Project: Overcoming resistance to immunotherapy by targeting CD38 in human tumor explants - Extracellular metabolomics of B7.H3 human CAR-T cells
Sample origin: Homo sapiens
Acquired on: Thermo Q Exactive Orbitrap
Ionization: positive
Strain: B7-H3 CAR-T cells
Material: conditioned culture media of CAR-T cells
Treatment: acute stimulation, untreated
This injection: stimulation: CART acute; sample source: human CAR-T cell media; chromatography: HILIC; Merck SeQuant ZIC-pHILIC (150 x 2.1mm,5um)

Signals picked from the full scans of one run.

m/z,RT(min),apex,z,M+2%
199.058,6.91,4.3e5,-,-
162.113,6.95,9.1e5,-,-
233.113,6.95,6.2e5,-,-
116.107,6.97,6.9e5,-,-
132.066,6.97,3.7e5,-,-
158.118,6.99,2.1e6,-,-
173.056,6.99,1.4e6,1,-
195.038,6.99,1.3e6,-,-
245.077,6.99,1.3e6,-,-
687.215,6.99,5.5e5,1,-
241.118,6.99,4.9e5,-,-
165.051,7.01,1.8e6,-,-
168.077,7.01,1.2e6,-,-
155.082,7.01,1.1e6,-,-
144.102,7.01,1.0e6,1,-
275.124,7.01,8.0e5,1,-
291.640,7.01,6.4e5,2,-
333.090,7.01,6.0e5,-,-
214.083,7.01,5.1e5,-,-
413.142,7.01,4.0e5,-,-
128.107,7.01,3.9e5,-,-
107.967,7.03,7.7e5,-,-
313.139,7.03,6.3e5,-,-
328.160,7.05,5.3e5,-,-
290.135,7.05,4.7e5,-,-
367.150,7.07,2.2e6,1,-
219.098,7.07,1.6e6,-,-
116.071,7.07,1.3e6,-,-
227.103,7.07,1.1e6,-,-
356.218,7.07,5.6e5,-,-
181.029,7.07,4.4e5,-,-
344.182,7.07,4.0e5,-,-
216.123,7.09,1.0e6,-,-
201.040,7.09,6.9e5,-,-
258.991,7.09,5.5e5,-,-
358.125,7.09,4.7e5,-,-
244.118,7.11,1.0e6,-,-
325.038,7.11,9.8e5,-,-
181.053,7.11,4.8e5,-,-
331.064,7.11,4.2e5,-,-
234.134,7.11,4.1e5,-,-
420.123,7.11,3.3e5,-,-
201.074,7.11,3.2e5,-,-
174.014,7.12,2.8e6,-,-
302.121,7.12,2.4e6,1,-
118.079,7.12,9.7e5,-,-
303.056,7.12,7.3e5,-,-
253.067,7.12,7.0e5,-,-
398.141,7.12,6.8e5,-,-
384.113,7.12,5.5e5,-,-
145.097,7.12,4.6e5,-,-
241.079,7.12,4.5e5,-,-
272.135,7.12,4.3e5,-,-
169.134,7.12,3.7e5,-,-
215.041,7.12,3.6e5,-,-
247.092,7.12,3.2e5,-,-
141.066,7.14,2.1e6,-,-
143.082,7.14,1.6e6,-,-
192.075,7.14,1.4e6,-,-
144.066,7.14,7.2e5,-,-
252.096,7.14,6.7e5,-,-
198.077,7.14,6.1e5,-,-
286.033,7.14,5.3e5,-,-
136.043,7.14,5.3e5,-,-
158.092,7.14,4.8e5,-,-
142.134,7.14,4.2e5,-,-
118.097,7.14,4.1e5,-,-
152.032,7.14,3.8e5,-,-
307.115,7.14,3.5e5,-,-
127.050,7.16,3.6e6,-,-
256.093,7.16,2.9e6,1,-
231.111,7.16,1.8e6,-,-
119.016,7.16,1.7e6,-,-
118.053,7.16,1.5e6,-,-
295.129,7.16,1.2e6,-,-
118.121,7.16,1.2e6,-,-
242.114,7.16,8.6e5,-,-
289.089,7.16,8.3e5,-,-
109.040,7.16,6.4e5,-,-
259.092,7.16,6.1e5,-,-
118.100,7.16,6.0e5,-,-
118.095,7.16,5.9e5,-,-
169.059,7.16,5.9e5,-,-
162.076,7.16,5.4e5,-,-
355.055,7.16,5.0e5,-,-
182.093,7.16,3.7e5,-,-
258.108,7.16,3.5e5,-,-
273.072,7.16,3.2e5,-,-
190.108,7.18,3.4e6,1,-
159.113,7.18,2.9e6,-,-
171.090,7.18,2.2e6,1,-
201.087,7.18,1.8e6,-,-
129.066,7.18,1.7e6,-,-
395.097,7.18,1.3e6,-,-
147.077,7.18,1.3e6,-,-
123.097,7.18,8.0e5,-,-
184.108,7.18,7.2e5,-,-
302.135,7.18,7.0e5,-,-
184.072,7.18,6.3e5,-,-
154.050,7.18,5.4e5,-,-
